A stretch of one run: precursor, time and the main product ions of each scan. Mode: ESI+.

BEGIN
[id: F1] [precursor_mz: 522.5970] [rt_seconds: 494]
│ Product m/z │ Height │
│ 522.596 │ 1.000 │
│ 264.271 │ 0.156 │
│ 348.364 │ 0.147 │
│ 155.019 │ 0.121 │
│ 289.100 │ 0.121 │
│ 383.370 │ 0.115 │
│ 137.135 │ 0.110 │
│ 237.102 │ 0.106 │
│ 288.158 │ 0.104 │
│ 144.069 │ 0.101 │
│ 254.287 │ 0.101 │
│ 463.251 │ 0.099 │
│ 124.087 │ 0.098 │
│ 216.086 │ 0.098 │
END

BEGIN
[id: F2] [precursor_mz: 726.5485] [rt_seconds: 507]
│ Product m/z │ Height │
│ 184.072 │ 1.000 │
│ 337.274 │ 1.000 │
│ 666.492 │ 0.338 │
│ 204.085 │ 0.319 │
│ 363.286 │ 0.303 │
│ 587.543 │ 0.285 │
│ 339.289 │ 0.279 │
│ 185.076 │ 0.241 │
│ 279.272 │ 0.239 │
│ 365.302 │ 0.230 │
│ 574.550 │ 0.215 │
│ 668.493 │ 0.203 │
│ 338.280 │ 0.201 │
│ 263.233 │ 0.199 │
END

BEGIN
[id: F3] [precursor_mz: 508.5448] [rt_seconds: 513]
│ Product m/z │ Height │
│ 508.545 │ 1.000 │
│ 135.064 │ 0.042 │
│ 381.304 │ 0.042 │
│ 109.102 │ 0.038 │
│ 399.246 │ 0.038 │
│ 505.304 │ 0.038 │
│ 248.120 │ 0.037 │
│ 506.319 │ 0.037 │
│ 111.123 │ 0.036 │
│ 485.299 │ 0.036 │
│ 369.885 │ 0.036 │
│ 505.392 │ 0.036 │
│ 411.058 │ 0.033 │
│ 219.171 │ 0.033 │
END

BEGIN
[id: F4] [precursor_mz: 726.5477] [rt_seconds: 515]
│ Product m/z │ Height │
│ 184.071 │ 1.000 │
│ 337.275 │ 0.711 │
│ 365.305 │ 0.385 │
│ 667.517 │ 0.350 │
│ 339.287 │ 0.311 │
│ 585.519 │ 0.282 │
│ 363.289 │ 0.227 │
│ 390.278 │ 0.213 │
│ 543.499 │ 0.211 │
│ 381.295 │ 0.207 │
│ 186.081 │ 0.203 │
│ 668.468 │ 0.190 │
│ 286.309 │ 0.188 │
│ 587.545 │ 0.186 │
END

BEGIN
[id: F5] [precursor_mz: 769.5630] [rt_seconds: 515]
│ Product m/z │ Height │
│ 184.072 │ 1.000 │
│ 250.178 │ 0.777 │
│ 221.174 │ 0.641 │
│ 627.531 │ 0.237 │
│ 266.170 │ 0.206 │
│ 628.534 │ 0.194 │
│ 222.178 │ 0.170 │
│ 206.150 │ 0.167 │
│ 362.299 │ 0.161 │
│ 629.551 │ 0.155 │
│ 408.308 │ 0.129 │
│ 220.165 │ 0.123 │
│ 186.079 │ 0.116 │
│ 223.179 │ 0.111 │
END

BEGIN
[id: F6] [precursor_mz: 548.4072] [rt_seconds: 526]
│ Product m/z │ Height │
│ 376.391 │ 1.000 │
│ 411.381 │ 0.760 │
│ 395.412 │ 0.453 │
│ 394.404 │ 0.426 │
│ 185.079 │ 0.412 │
│ 437.210 │ 0.313 │
│ 155.010 │ 0.304 │
│ 314.235 │ 0.297 │
│ 139.077 │ 0.270 │
│ 225.073 │ 0.247 │
│ 546.408 │ 0.236 │
│ 489.311 │ 0.233 │
│ 548.408 │ 0.211 │
│ 491.325 │ 0.192 │
END

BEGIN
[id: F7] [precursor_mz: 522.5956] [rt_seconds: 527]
│ Product m/z │ Height │
│ 522.596 │ 1.000 │
│ 282.316 │ 0.065 │
│ 268.301 │ 0.049 │
│ 425.410 │ 0.048 │
│ 479.268 │ 0.032 │
│ 173.017 │ 0.031 │
│ 112.113 │ 0.031 │
│ 301.207 │ 0.030 │
│ 93.084 │ 0.030 │
│ 198.121 │ 0.029 │
│ 207.214 │ 0.029 │
│ 350.380 │ 0.029 │
│ 369.190 │ 0.029 │
│ 184.074 │ 0.028 │
END

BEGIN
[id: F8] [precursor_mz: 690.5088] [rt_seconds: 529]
│ Product m/z │ Height │
│ 184.071 │ 1.000 │
│ 550.494 │ 0.151 │
│ 549.484 │ 0.146 │
│ 280.259 │ 0.114 │
│ 552.509 │ 0.080 │
│ 239.239 │ 0.066 │
│ 549.601 │ 0.066 │
│ 551.491 │ 0.062 │
│ 563.220 │ 0.059 │
│ 325.280 │ 0.057 │
│ 152.991 │ 0.056 │
│ 271.238 │ 0.055 │
│ 311.264 │ 0.055 │
│ 117.060 │ 0.053 │
END

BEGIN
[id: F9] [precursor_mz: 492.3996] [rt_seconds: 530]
│ Product m/z │ Height │
│ 492.403 │ 1.000 │
│ 155.007 │ 0.238 │
│ 184.069 │ 0.238 │
│ 431.310 │ 0.231 │
│ 142.029 │ 0.184 │
│ 254.240 │ 0.177 │
│ 137.140 │ 0.163 │
│ 213.168 │ 0.163 │
│ 98.997 │ 0.161 │
│ 451.065 │ 0.140 │
│ 431.354 │ 0.135 │
│ 395.353 │ 0.133 │
│ 183.098 │ 0.130 │
│ 125.093 │ 0.128 │
END

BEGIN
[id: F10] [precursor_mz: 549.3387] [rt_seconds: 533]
│ Product m/z │ Height │
│ 411.382 │ 1.000 │
│ 549.336 │ 0.237 │
│ 412.391 │ 0.206 │
│ 225.076 │ 0.166 │
│ 380.389 │ 0.159 │
│ 376.383 │ 0.126 │
│ 394.401 │ 0.114 │
│ 173.022 │ 0.097 │
│ 376.190 │ 0.087 │
│ 490.322 │ 0.074 │
│ 377.199 │ 0.074 │
│ 161.056 │ 0.071 │
│ 160.970 │ 0.069 │
│ 337.338 │ 0.068 │
END

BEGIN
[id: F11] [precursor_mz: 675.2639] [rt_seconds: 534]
│ Product m/z │ Height │
│ 675.261 │ 1.000 │
│ 184.073 │ 0.512 │
│ 407.138 │ 0.470 │
│ 536.516 │ 0.238 │
│ 264.262 │ 0.223 │
│ 408.143 │ 0.218 │
│ 673.494 │ 0.183 │
│ 204.093 │ 0.178 │
│ 279.087 │ 0.173 │
│ 147.108 │ 0.163 │
│ 673.340 │ 0.161 │
│ 113.129 │ 0.158 │
│ 537.479 │ 0.158 │
│ 165.118 │ 0.156 │
END

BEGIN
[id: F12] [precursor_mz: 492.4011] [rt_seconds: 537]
│ Product m/z │ Height │
│ 492.400 │ 1.000 │
│ 254.248 │ 0.130 │
│ 431.361 │ 0.077 │
│ 433.327 │ 0.075 │
│ 133.101 │ 0.068 │
│ 219.018 │ 0.058 │
│ 98.103 │ 0.057 │
│ 300.293 │ 0.054 │
│ 432.445 │ 0.054 │
│ 109.104 │ 0.053 │
│ 224.149 │ 0.053 │
│ 378.317 │ 0.053 │
│ 466.071 │ 0.053 │
│ 107.065 │ 0.051 │
END

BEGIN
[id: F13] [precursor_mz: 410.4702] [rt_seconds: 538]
│ Product m/z │ Height │
│ 410.471 │ 1.000 │
│ 181.025 │ 0.128 │
│ 200.235 │ 0.106 │
│ 310.308 │ 0.106 │
│ 163.007 │ 0.090 │
│ 228.978 │ 0.090 │
│ 390.355 │ 0.090 │
│ 221.005 │ 0.089 │
│ 186.226 │ 0.087 │
│ 323.156 │ 0.087 │
│ 186.962 │ 0.086 │
│ 166.067 │ 0.084 │
│ 351.828 │ 0.084 │
│ 157.988 │ 0.083 │
END

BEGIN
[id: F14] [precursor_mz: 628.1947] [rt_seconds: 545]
│ Product m/z │ Height │
│ 355.068 │ 1.000 │
│ 356.069 │ 0.369 │
│ 223.063 │ 0.285 │
│ 299.060 │ 0.257 │
│ 149.048 │ 0.218 │
│ 281.052 │ 0.199 │
│ 225.045 │ 0.189 │
│ 266.997 │ 0.137 │
│ 429.083 │ 0.128 │
│ 357.065 │ 0.108 │
│ 341.013 │ 0.097 │
│ 283.050 │ 0.092 │
│ 125.090 │ 0.090 │
│ 358.073 │ 0.090 │
END

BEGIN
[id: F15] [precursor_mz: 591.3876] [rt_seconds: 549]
│ Product m/z │ Height │
│ 591.387 │ 1.000 │
│ 533.417 │ 0.217 │
│ 534.417 │ 0.135 │
│ 104.110 │ 0.124 │
│ 531.380 │ 0.106 │
│ 323.224 │ 0.090 │
│ 148.057 │ 0.078 │
│ 239.145 │ 0.078 │
│ 339.327 │ 0.076 │
│ 313.139 │ 0.074 │
│ 367.161 │ 0.074 │
│ 589.363 │ 0.074 │
│ 138.133 │ 0.073 │
│ 288.205 │ 0.073 │
END

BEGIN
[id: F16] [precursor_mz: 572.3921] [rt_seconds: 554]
│ Product m/z │ Height │
│ 572.394 │ 1.000 │
│ 248.129 │ 0.448 │
│ 266.135 │ 0.288 │
│ 460.268 │ 0.179 │
│ 512.367 │ 0.179 │
│ 202.122 │ 0.142 │
│ 530.525 │ 0.126 │
│ 513.372 │ 0.102 │
│ 249.131 │ 0.096 │
│ 169.093 │ 0.091 │
│ 317.174 │ 0.088 │
│ 177.030 │ 0.085 │
│ 397.358 │ 0.085 │
│ 309.191 │ 0.084 │
END

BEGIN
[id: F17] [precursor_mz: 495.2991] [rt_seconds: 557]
│ Product m/z │ Height │
│ 495.299 │ 1.000 │
│ 272.260 │ 0.065 │
│ 433.335 │ 0.064 │
│ 244.262 │ 0.062 │
│ 493.324 │ 0.061 │
│ 185.129 │ 0.052 │
│ 133.087 │ 0.040 │
│ 254.246 │ 0.040 │
│ 125.157 │ 0.038 │
│ 478.531 │ 0.035 │
│ 256.247 │ 0.035 │
│ 191.114 │ 0.033 │
│ 208.104 │ 0.032 │
│ 291.224 │ 0.032 │
END

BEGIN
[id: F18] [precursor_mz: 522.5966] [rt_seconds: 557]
│ Product m/z │ Height │
│ 522.596 │ 1.000 │
│ 254.246 │ 0.510 │
│ 520.393 │ 0.262 │
│ 255.251 │ 0.135 │
│ 283.258 │ 0.073 │
│ 460.353 │ 0.064 │
│ 269.297 │ 0.056 │
│ 270.276 │ 0.049 │
│ 507.529 │ 0.048 │
│ 272.290 │ 0.046 │
│ 506.562 │ 0.044 │
│ 107.050 │ 0.041 │
│ 463.346 │ 0.040 │
│ 506.531 │ 0.039 │
END

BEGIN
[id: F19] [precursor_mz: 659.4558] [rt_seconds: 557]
│ Product m/z │ Height │
│ 659.453 │ 1.000 │
│ 599.436 │ 0.778 │
│ 547.354 │ 0.507 │
│ 311.268 │ 0.454 │
│ 465.337 │ 0.430 │
│ 519.431 │ 0.391 │
│ 287.314 │ 0.377 │
│ 520.439 │ 0.377 │
│ 600.451 │ 0.372 │
│ 269.212 │ 0.357 │
│ 146.985 │ 0.353 │
│ 124.090 │ 0.348 │
│ 286.313 │ 0.333 │
│ 289.141 │ 0.328 │
END

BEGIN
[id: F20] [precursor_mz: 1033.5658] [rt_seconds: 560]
│ Product m/z │ Height │
│ 413.266 │ 1.000 │
│ 643.292 │ 0.583 │
│ 414.270 │ 0.309 │
│ 644.296 │ 0.224 │
│ 645.293 │ 0.063 │
│ 415.273 │ 0.043 │
│ 412.374 │ 0.036 │
│ 415.315 │ 0.035 │
│ 726.555 │ 0.033 │
│ 413.385 │ 0.030 │
│ 646.310 │ 0.028 │
│ 622.396 │ 0.027 │
│ 661.300 │ 0.026 │
│ 622.323 │ 0.026 │
END

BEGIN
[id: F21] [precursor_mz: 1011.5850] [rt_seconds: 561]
│ Product m/z │ Height │
│ 391.281 │ 1.000 │
│ 643.291 │ 0.587 │
│ 644.289 │ 0.236 │
│ 508.542 │ 0.211 │
│ 392.280 │ 0.209 │
│ 521.522 │ 0.127 │
│ 413.268 │ 0.122 │
│ 572.400 │ 0.096 │
│ 645.300 │ 0.095 │
│ 725.563 │ 0.094 │
│ 388.323 │ 0.082 │
│ 392.312 │ 0.080 │
│ 393.229 │ 0.080 │
│ 701.424 │ 0.079 │
END

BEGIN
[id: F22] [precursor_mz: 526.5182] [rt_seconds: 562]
│ Product m/z │ Height │
│ 524.574 │ 1.000 │
│ 283.261 │ 0.743 │
│ 523.599 │ 0.567 │
│ 270.276 │ 0.561 │
│ 526.519 │ 0.451 │
│ 271.285 │ 0.171 │
│ 282.311 │ 0.158 │
│ 506.561 │ 0.156 │
│ 284.261 │ 0.100 │
│ 286.315 │ 0.095 │
│ 507.536 │ 0.079 │
│ 268.298 │ 0.078 │
│ 269.306 │ 0.076 │
│ 213.118 │ 0.071 │
END

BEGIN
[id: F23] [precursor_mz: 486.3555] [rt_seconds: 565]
│ Product m/z │ Height │
│ 486.353 │ 1.000 │
│ 374.230 │ 0.539 │
│ 375.231 │ 0.203 │
│ 301.131 │ 0.073 │
│ 376.235 │ 0.073 │
│ 111.122 │ 0.058 │
│ 179.117 │ 0.053 │
│ 262.103 │ 0.053 │
│ 196.070 │ 0.051 │
│ 244.096 │ 0.047 │
│ 109.104 │ 0.046 │
│ 112.121 │ 0.046 │
│ 321.119 │ 0.046 │
│ 254.285 │ 0.044 │
END

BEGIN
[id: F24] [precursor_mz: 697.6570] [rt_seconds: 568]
│ Product m/z │ Height │
│ 360.322 │ 1.000 │
│ 184.071 │ 0.356 │
│ 361.327 │ 0.252 │
│ 323.112 │ 0.129 │
│ 657.470 │ 0.102 │
│ 656.449 │ 0.099 │
│ 190.101 │ 0.083 │
│ 174.145 │ 0.081 │
│ 345.174 │ 0.073 │
│ 291.298 │ 0.072 │
│ 358.323 │ 0.071 │
│ 561.514 │ 0.071 │
│ 327.195 │ 0.070 │
│ 164.011 │ 0.069 │
END

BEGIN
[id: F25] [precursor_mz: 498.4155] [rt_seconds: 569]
│ Product m/z │ Height │
│ 254.246 │ 1.000 │
│ 272.258 │ 0.211 │
│ 254.281 │ 0.143 │
│ 272.294 │ 0.135 │
│ 244.260 │ 0.132 │
│ 255.250 │ 0.130 │
│ 301.290 │ 0.115 │
│ 320.302 │ 0.079 │
│ 496.568 │ 0.074 │
│ 269.243 │ 0.067 │
│ 319.292 │ 0.067 │
│ 424.375 │ 0.060 │
│ 496.526 │ 0.060 │
│ 478.483 │ 0.059 │
END

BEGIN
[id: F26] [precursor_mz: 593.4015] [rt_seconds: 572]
│ Product m/z │ Height │
│ 593.397 │ 1.000 │
│ 591.384 │ 0.952 │
│ 533.393 │ 0.391 │
│ 531.371 │ 0.365 │
│ 213.074 │ 0.288 │
│ 472.347 │ 0.211 │
│ 479.259 │ 0.174 │
│ 531.413 │ 0.162 │
│ 367.134 │ 0.155 │
│ 184.075 │ 0.149 │
│ 195.069 │ 0.149 │
│ 313.266 │ 0.145 │
│ 480.262 │ 0.145 │
│ 166.098 │ 0.137 │
END

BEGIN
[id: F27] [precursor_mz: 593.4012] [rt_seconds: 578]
│ Product m/z │ Height │
│ 593.403 │ 1.000 │
│ 591.386 │ 0.650 │
│ 213.074 │ 0.448 │
│ 533.376 │ 0.385 │
│ 481.273 │ 0.228 │
│ 214.079 │ 0.212 │
│ 479.256 │ 0.191 │
│ 339.287 │ 0.187 │
│ 531.370 │ 0.182 │
│ 195.067 │ 0.165 │
│ 421.256 │ 0.151 │
│ 104.107 │ 0.149 │
│ 167.075 │ 0.144 │
│ 133.083 │ 0.140 │
END

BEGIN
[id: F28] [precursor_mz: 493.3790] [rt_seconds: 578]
│ Product m/z │ Height │
│ 433.321 │ 1.000 │
│ 405.323 │ 0.931 │
│ 451.330 │ 0.900 │
│ 452.333 │ 0.693 │
│ 406.327 │ 0.368 │
│ 434.322 │ 0.356 │
│ 254.285 │ 0.208 │
│ 453.334 │ 0.147 │
│ 407.331 │ 0.139 │
│ 236.200 │ 0.123 │
│ 408.330 │ 0.117 │
│ 493.373 │ 0.114 │
│ 195.178 │ 0.104 │
│ 124.083 │ 0.098 │
END

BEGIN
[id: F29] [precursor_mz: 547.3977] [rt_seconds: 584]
│ Product m/z │ Height │
│ 547.393 │ 1.000 │
│ 487.378 │ 0.894 │
│ 282.276 │ 0.811 │
│ 485.385 │ 0.369 │
│ 488.383 │ 0.362 │
│ 428.354 │ 0.359 │
│ 267.159 │ 0.327 │
│ 489.388 │ 0.292 │
│ 545.443 │ 0.292 │
│ 254.252 │ 0.279 │
│ 283.264 │ 0.263 │
│ 296.297 │ 0.260 │
│ 545.413 │ 0.250 │
│ 545.378 │ 0.237 │
END

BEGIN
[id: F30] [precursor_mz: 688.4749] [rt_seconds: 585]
│ Product m/z │ Height │
│ 688.474 │ 1.000 │
│ 251.090 │ 0.427 │
│ 549.490 │ 0.425 │
│ 269.102 │ 0.230 │
│ 628.451 │ 0.167 │
│ 325.163 │ 0.150 │
│ 686.462 │ 0.131 │
│ 241.197 │ 0.117 │
│ 550.493 │ 0.111 │
│ 233.076 │ 0.105 │
│ 223.096 │ 0.095 │
│ 545.472 │ 0.084 │
│ 311.259 │ 0.081 │
│ 307.151 │ 0.078 │
END

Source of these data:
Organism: Homo sapiens
Acquired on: maXis
Clinical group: cystic fibrosis
Dose: pH 7
Material: cystic fibrosis sputum
Treatment: culture in medium at set pH
Dataset: WinCF pH Experiment Dec 2015
Repository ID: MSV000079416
